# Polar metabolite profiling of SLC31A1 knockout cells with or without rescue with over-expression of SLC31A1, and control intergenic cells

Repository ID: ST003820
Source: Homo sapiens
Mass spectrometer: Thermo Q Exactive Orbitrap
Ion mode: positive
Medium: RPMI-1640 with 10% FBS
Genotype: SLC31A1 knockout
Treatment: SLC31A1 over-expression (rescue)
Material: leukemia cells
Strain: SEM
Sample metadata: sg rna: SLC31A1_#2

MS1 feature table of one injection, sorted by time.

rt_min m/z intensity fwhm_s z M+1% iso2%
5.51 144.102 4.3e5 21 - - -
5.51 82.053 4.1e5 14 - - -
5.51 175.071 2.0e5 16 - - -
5.51 191.048 1.8e5 19 - - -
5.51 181.061 1.7e5 8 - - -
5.53 434.936 9.6e5 29 1 17 -
5.53 111.052 6.7e5 11 - - -
5.53 111.052 4.6e5 6 - - -
5.53 174.112 4.5e5 30 - - -
5.53 129.060 3.2e5 6 - - -
5.53 361.169 2.1e5 16 - - -
5.53 158.111 2.0e5 19 - - -
5.53 232.014 2.0e5 10 - - -
5.53 383.218 2.0e5 32 - - -
5.53 346.161 1.7e5 14 - - -
5.56 209.092 1.6e6 17 1 13 -
5.56 132.097 1.5e6 17 - - -
5.56 132.097 1.3e6 44 - - -
5.56 301.049 9.2e5 24 - - -
5.56 703.575 7.7e5 35 - - -
5.56 133.099 7.5e5 43 - - -
5.56 373.169 5.5e5 16 - - -
5.56 208.064 3.9e5 21 - - -
5.56 235.913 3.5e5 14 - - -
5.56 86.094 3.1e5 16 - - -
5.56 420.957 3.0e5 25 - - -
5.56 294.155 2.6e5 14 - - -
5.56 112.039 2.1e5 83 - - -
5.56 744.554 2.1e5 17 - - -
5.56 144.023 2.1e5 13 - - -
5.56 768.554 2.0e5 29 - - -
5.56 179.081 2.0e5 19 - - -
5.56 188.075 1.8e5 13 - - -
5.56 269.124 1.7e5 22 - - -
5.59 173.128 2.0e6 24 1 9 -
5.59 289.137 1.4e6 17 - - -
5.59 787.605 9.5e5 49 - - -
5.59 134.106 8.1e5 44 - - -
5.59 180.146 7.6e5 22 - - -
5.59 217.097 4.5e5 14 - - -
5.59 132.142 4.3e5 8 - - -
5.59 139.125 4.1e5 24 - - -
5.59 201.052 3.8e5 32 - - -
5.59 120.044 3.5e5 25 - - -
5.59 86.099 2.8e5 16 - - -
5.59 290.134 2.4e5 21 - - -
5.59 193.082 1.7e5 16 - - -
5.61 284.070 1.3e6 8 - - -
5.61 192.065 4.5e5 17 - - -
5.61 132.110 3.1e5 17 - - -
5.64 139.114 4.9e5 32 - - -
5.64 811.604 3.1e5 43 - - -
5.64 395.151 2.9e5 22 - - -
5.64 132.092 2.4e5 14 - - -
5.64 136.076 2.1e5 17 - - -
5.64 445.202 1.6e5 8 - - -
5.67 311.119 1.1e6 16 - - -
5.67 142.086 4.2e5 32 - - -
5.67 852.890 3.9e5 25 1 39 38
5.67 813.685 3.3e5 40 - - -
5.67 459.976 3.0e5 19 - - -
5.67 774.637 2.7e5 52 - - -
5.67 132.090 2.3e5 16 - - -
5.67 132.112 2.2e5 19 - - -
5.67 132.085 2.2e5 44 - - -
5.67 302.052 2.0e5 24 - - -
5.67 132.118 1.6e5 36 - - -
5.67 832.585 1.5e5 27 - - -
5.69 98.071 2.2e6 13 - - -
5.69 137.082 2.2e6 6 - - -
5.69 101.071 1.6e6 10 - - -
5.69 136.087 1.5e6 11 - - -
5.69 151.098 1.5e6 8 - - -
5.69 154.097 1.2e6 6 - - -
5.69 139.050 1.2e6 33 - - -
5.69 163.098 1.0e6 10 - - -
5.69 309.065 9.4e5 8 - - -
5.69 180.077 8.5e5 29 - - -
5.69 149.082 7.7e5 6 - - -
5.69 155.093 7.6e5 8 - - -
5.69 193.108 7.5e5 13 - - -
5.69 179.093 7.5e5 11 - - -
5.69 762.595 7.1e5 44 - - -
5.69 126.102 7.1e5 6 - - -
5.69 758.570 7.1e5 48 - - -
5.69 139.098 6.9e5 10 - - -
5.69 175.098 6.7e5 8 - - -
5.69 123.067 6.2e5 13 - - -
5.69 169.108 6.1e5 11 - - -
5.69 150.103 6.1e5 11 - - -
5.69 234.134 6.0e5 10 - - -
5.69 352.321 5.8e5 87 - - -
5.69 165.077 5.7e5 6 - - -
5.69 181.108 5.5e5 10 - - -
5.69 117.066 5.2e5 10 - - -
5.69 168.113 5.2e5 10 - - -
5.69 206.103 5.1e5 10 - - -
5.69 194.105 4.8e5 8 - - -
5.69 837.919 4.7e5 24 - - -
5.69 167.093 4.6e5 8 - - -
5.69 177.113 4.3e5 16 - - -
5.69 227.139 4.3e5 33 - - -
5.69 102.066 4.2e5 10 - - -
5.69 191.093 4.1e5 5 - - -
5.69 520.509 4.1e5 32 - - -
5.69 232.119 4.0e5 8 - - -
5.69 354.337 3.8e5 105 - - -
5.69 450.934 3.8e5 22 - - -
5.69 132.061 3.8e5 24 - - -
5.69 178.097 3.6e5 10 - - -
5.69 171.124 3.5e5 22 - - -
5.69 774.601 3.1e5 32 - - -
5.69 313.176 3.1e5 57 - - -
5.69 186.087 3.0e5 22 - - -
5.69 735.573 3.0e5 29 - - -
5.69 195.124 2.9e5 5 - - -
5.69 134.071 2.7e5 13 - - -
5.69 130.098 2.6e5 10 - - -
5.69 153.113 2.6e5 14 - - -
5.69 215.103 2.6e5 24 - - -
5.69 456.917 2.5e5 78 - - -
5.69 663.454 2.5e5 73 - - -
5.69 205.119 2.4e5 27 - - -
5.69 747.574 2.4e5 48 - - -
5.69 244.119 2.4e5 8 - - -
5.69 466.908 2.3e5 33 - - -
5.69 441.947 2.0e5 21 - - -
5.69 133.072 2.0e5 19 - - -
5.69 301.137 2.0e5 27 - - -
5.69 253.028 1.9e5 24 - - -
5.69 135.067 1.9e5 32 - - -
5.69 145.072 1.8e5 17 - - -
5.69 157.097 1.7e5 21 - - -
5.69 245.150 1.6e5 27 - - -
5.69 162.112 1.6e5 13 - - -
5.72 234.077 2.1e6 35 - - -
5.72 732.554 1.3e6 52 1 48 -
5.72 169.061 7.8e5 43 - - -
5.72 199.180 7.6e5 30 - - -
5.72 76.076 7.2e5 21 - - -
5.72 186.076 5.3e5 46 - - -
5.72 114.055 4.7e5 41 - - -
5.72 808.585 4.1e5 46 1 56 -
5.72 704.579 3.8e5 44 - - -
5.72 175.087 2.6e5 19 - - -
5.72 815.698 2.1e5 35 - - -
5.72 154.086 1.9e5 27 - - -
5.72 139.075 1.8e5 35 - - -
5.72 85.028 1.7e5 29 - - -
5.72 224.063 1.7e5 22 - - -
5.75 145.097 2.9e5 17 - - -
5.75 814.688 2.0e5 46 - - -
5.75 192.124 2.0e5 11 - - -
5.75 156.991 1.7e5 56 - - -
5.77 786.601 1.9e6 46 - - -
5.77 784.585 3.5e5 32 1 44 -
5.77 300.121 2.4e5 27 - - -
5.77 132.144 1.8e5 10 - - -
5.80 118.080 1.0e6 22 - - -
5.80 134.117 9.0e5 30 - - -
5.80 810.600 5.0e5 49 - - -
5.80 746.606 4.1e5 49 - - -
5.80 706.539 3.7e5 32 - - -
5.80 812.616 3.3e5 36 - - -
5.80 158.064 3.1e5 30 - - -
5.80 782.569 2.9e5 44 1 45 -
5.80 112.112 2.9e5 25 - - -
5.80 284.099 2.9e5 38 - - -
5.80 630.050 2.7e5 36 - - -
5.80 163.079 2.5e5 29 - - -
5.80 775.604 2.3e5 36 - - -
5.80 718.575 2.1e5 52 - - -
5.80 150.034 1.9e5 21 - - -
5.80 772.585 1.9e5 46 - - -
5.80 310.201 1.8e5 78 - - -
5.80 211.169 1.7e5 36 - - -
5.80 140.034 1.6e5 11 - - -
5.80 353.325 1.6e5 32 - - -
5.82 229.199 4.8e5 111 - - -
5.82 168.045 2.2e5 43 - - -
5.82 172.097 1.5e5 13 - - -
5.85 134.081 4.1e5 22 - - -
5.85 332.147 2.5e5 30 - - -
5.85 806.569 2.3e5 46 - - -
5.85 365.207 2.1e5 13 - - -
5.85 146.027 1.8e5 17 - - -
5.85 164.038 1.7e5 40 - - -
5.88 106.086 9.9e5 21 - - -
5.88 217.118 9.4e5 30 - - -
5.88 130.086 8.6e5 22 - - -
5.88 266.088 6.2e5 21 - - -
5.88 408.972 6.1e5 40 1 26 -
5.88 123.040 4.2e5 36 - - -
5.88 804.944 3.5e5 32 - - -
5.88 103.050 3.5e5 14 - - -
5.88 193.134 3.5e5 46 - - -
5.88 400.244 2.8e5 57 - - -
5.88 164.067 2.8e5 29 - - -
5.88 747.609 2.0e5 44 - - -
5.88 128.071 2.0e5 32 - - -
5.88 680.480 1.9e5 57 - - -
5.90 112.051 2.1e6 16 - - -
5.90 761.589 1.9e6 49 - - -
5.90 789.620 1.5e6 52 1 30 -
5.90 185.165 1.2e6 32 1 15 -
5.90 118.120 1.1e6 11 - - -
5.90 734.569 6.2e5 48 - - -
5.90 168.090 5.7e5 29 - - -
5.90 127.061 4.7e5 17 - - -
5.90 158.045 3.7e5 17 - - -
5.90 290.269 3.2e5 16 - - -
5.90 80.049 2.7e5 24 - - -
5.90 814.632 2.6e5 38 - - -
5.90 126.091 2.0e5 22 - - -
5.90 415.211 2.0e5 29 - - -
5.90 813.620 1.8e5 33 - - -
5.90 172.060 1.8e5 10 - - -
5.90 118.117 1.7e5 13 - - -
5.90 86.118 1.6e5 16 - - -
5.93 116.071 5.2e5 38 - - -
5.93 133.108 3.6e5 32 - - -
5.93 118.099 3.5e5 21 - - -
5.93 141.123 3.4e5 17 - - -
5.93 763.602 2.6e5 24 - - -
5.93 236.077 2.4e5 41 - - -
5.93 336.326 2.3e5 87 - - -
5.93 191.111 2.3e5 32 - - -
5.93 436.062 2.0e5 59 - - -
5.93 137.112 1.6e5 24 - - -
5.96 127.073 8.7e5 16 - - -
5.96 118.077 6.2e5 19 - - -
5.96 156.138 2.0e5 24 - - -
5.96 438.379 1.9e5 87 - - -
5.98 118.092 2.0e6 13 - - -
5.98 132.098 8.8e5 14 - - -
5.98 118.078 7.9e5 17 - - -
5.98 132.108 7.3e5 22 - - -
5.98 138.122 4.2e5 21 - - -
5.98 132.142 3.6e5 24 - - -
5.98 214.099 2.4e5 38 - - -
5.98 173.136 2.3e5 103 - - -
5.98 198.185 1.7e5 60 - - -
5.98 194.154 1.6e5 45 - - -
5.98 82.065 1.6e5 27 - - -
6.01 119.083 1.7e6 21 - - -
6.01 132.107 1.2e6 41 - - -
6.01 132.106 1.1e6 44 - - -
6.01 370.234 6.7e5 43 1 26 -
6.01 91.107 5.5e5 43 - - -
6.01 118.072 4.3e5 19 - - -
6.01 116.107 2.4e5 52 - - -
6.01 87.093 1.9e5 43 - - -
6.01 394.353 1.6e5 43 - - -
6.04 74.096 1.5e6 17 - - -
6.04 118.053 1.2e6 17 - - -
6.04 154.061 9.9e5 21 - - -
6.04 118.101 3.5e5 17 - - -
6.04 169.133 3.0e5 199 - - -
6.04 235.082 2.8e5 51 - - -
6.04 74.087 2.5e5 19 - - -
6.04 377.251 2.2e5 27 - - -
6.04 117.946 2.1e5 19 - - -
6.06 110.071 2.4e6 5 - - -
6.06 111.092 2.4e6 6 - - -
6.06 136.087 2.3e6 6 - - -
6.06 122.071 2.3e6 6 - - -
6.06 154.097 2.2e6 6 - - -
6.06 163.098 2.0e6 6 - - -
6.06 309.065 1.9e6 8 - - -
6.06 418.962 1.8e6 6 - - -
6.06 123.066 1.7e6 6 - - -
6.06 179.093 1.7e6 6 - - -
6.06 149.082 1.6e6 6 - - -
6.06 193.108 1.6e6 6 - - -
6.06 139.098 1.6e6 6 - - -
6.06 814.934 1.5e6 6 - - -
6.06 113.071 1.5e6 6 - - -
6.06 126.066 1.4e6 16 - - -
6.06 202.109 1.4e6 6 - - -
6.06 104.107 1.4e6 6 - - -
6.06 175.098 1.2e6 6 - - -
6.06 155.093 1.2e6 6 - - -
6.06 166.097 1.2e6 8 - - -
6.06 126.103 1.2e6 8 - - -
6.06 235.165 1.2e6 17 - - -
6.06 150.103 1.2e6 8 - - -
6.06 234.134 1.1e6 8 - - -
6.06 181.108 1.1e6 8 - - -
6.06 167.093 1.1e6 8 - - -
6.06 138.066 1.1e6 6 - - -
6.06 170.092 1.1e6 6 - - -
6.06 228.159 1.1e6 13 - - -
6.06 152.082 1.1e6 6 - - -
6.06 215.139 1.1e6 6 - - -
6.06 178.108 1.0e6 11 - - -
6.06 165.113 1.0e6 6 - - -
6.06 138.103 1.0e6 8 - - -
6.06 115.087 1.0e6 10 - - -
6.06 177.113 1.0e6 8 - - -
6.06 127.087 9.9e5 6 - - -
6.06 128.082 9.7e5 10 - - -
6.06 165.077 9.2e5 6 - - -
6.06 184.073 9.1e5 8 - - -
6.06 218.103 8.7e5 6 - - -
6.06 164.082 8.5e5 8 - - -
6.06 156.077 8.4e5 6 - - -
6.06 209.103 8.4e5 6 - - -
6.06 207.124 8.4e5 29 - - -
6.06 191.093 8.3e5 6 - - -
6.06 232.119 8.3e5 10 - - -
6.06 148.087 8.0e5 8 - - -
6.06 153.077 7.7e5 10 - - -
6.06 114.066 7.5e5 6 - - -
6.06 197.103 7.5e5 11 - - -
6.06 142.097 7.4e5 13 - - -
6.06 102.066 7.4e5 24 - - -
6.06 169.108 7.3e5 8 - - -
6.06 176.093 7.3e5 10 - - -
6.06 202.180 7.3e5 154 - - -
6.06 117.066 7.2e5 8 - - -
6.06 216.124 7.1e5 13 - - -
6.06 99.055 7.0e5 78 - - -
6.06 184.108 6.6e5 11 - - -
6.06 189.113 6.5e5 16 - - -
6.06 85.076 6.3e5 10 - - -
6.06 294.054 6.0e5 108 - - -
6.06 180.113 5.9e5 10 - - -
6.06 109.076 5.9e5 11 - - -
6.06 158.092 5.9e5 8 - - -
6.06 195.088 5.9e5 21 - - -
6.06 139.087 5.7e5 11 - - -
6.06 87.092 5.6e5 8 - - -
6.06 187.144 5.4e5 116 - - -
6.06 172.108 5.4e5 8 - - -
6.06 230.140 5.2e5 10 - - -
6.06 116.082 5.2e5 10 - - -
6.06 245.114 5.0e5 11 - - -
6.06 233.114 4.9e5 10 - - -
6.06 237.196 4.9e5 43 - - -
6.06 244.119 4.8e5 8 - - -
6.06 134.071 4.5e5 10 - - -
6.06 150.066 4.5e5 14 - - -
6.06 153.102 4.1e5 21 - - -
6.06 140.068 4.0e5 17 - - -
6.06 196.108 3.8e5 8 - - -
6.06 228.124 3.8e5 10 - - -
6.06 263.124 3.4e5 22 - - -
6.06 132.062 3.3e5 17 - - -
6.06 87.055 2.8e5 16 - - -
6.06 176.139 2.7e5 13 - - -
6.06 171.149 2.7e5 201 - - -
6.06 257.150 2.7e5 54 - - -
6.06 231.124 2.7e5 24 - - -
6.06 858.897 2.3e5 11 - - -
6.06 107.060 2.3e5 14 - - -
6.06 157.097 2.3e5 19 - - -
6.06 248.149 2.2e5 22 - - -
6.06 239.149 2.1e5 14 - - -
6.06 108.056 1.7e5 17 - - -
6.06 196.072 1.7e5 10 - - -
6.06 128.143 1.7e5 44 - - -
6.06 198.149 1.7e5 41 - - -
6.06 358.197 1.6e5 10 - - -
6.09 118.120 1.0e6 21 - - -
6.09 118.051 9.7e5 16 - - -
6.09 118.093 8.1e5 19 - - -
6.09 136.097 6.5e5 22 - - -
6.09 200.103 5.2e5 57 - - -
6.09 118.094 5.2e5 22 - - -
6.09 118.098 5.2e5 17 - - -
6.09 269.099 2.7e5 103 - - -
6.12 118.090 2.0e6 21 - - -
6.12 139.113 2.9e5 8 - - -
6.12 834.600 2.6e5 41 - - -
6.12 216.098 2.1e5 40 - - -
6.12 437.146 1.7e5 22 - - -
6.14 154.072 2.2e5 30 - - -
6.14 193.159 1.8e5 78 - - -
6.14 211.169 1.7e5 67 - - -
6.17 759.573 4.1e5 11 - - -
6.17 154.123 2.3e5 17 - - -
6.17 383.218 1.8e5 33 - - -
6.17 150.034 1.8e5 16 - - -
6.17 785.587 1.6e5 11 - - -
6.19 90.066 1.4e6 14 - - -
6.19 217.082 1.4e6 38 - - -
6.19 284.070 1.0e6 10 - - -
6.19 102.128 1.0e6 19 - - -
6.19 137.065 2.7e5 64 - - -
6.19 254.175 2.5e5 56 - - -
6.19 218.066 2.4e5 13 - - -
6.19 260.124 2.3e5 35 - - -
6.19 368.316 2.1e5 70 - - -
6.22 217.104 1.2e6 19 - - -
6.22 226.180 8.9e5 103 - - -
6.22 244.191 4.7e5 108 - - -
6.22 171.028 3.7e5 16 - - -
6.22 156.051 1.9e5 11 - - -
6.22 168.113 1.7e5 6 - - -
6.22 146.027 1.6e5 21 - - -
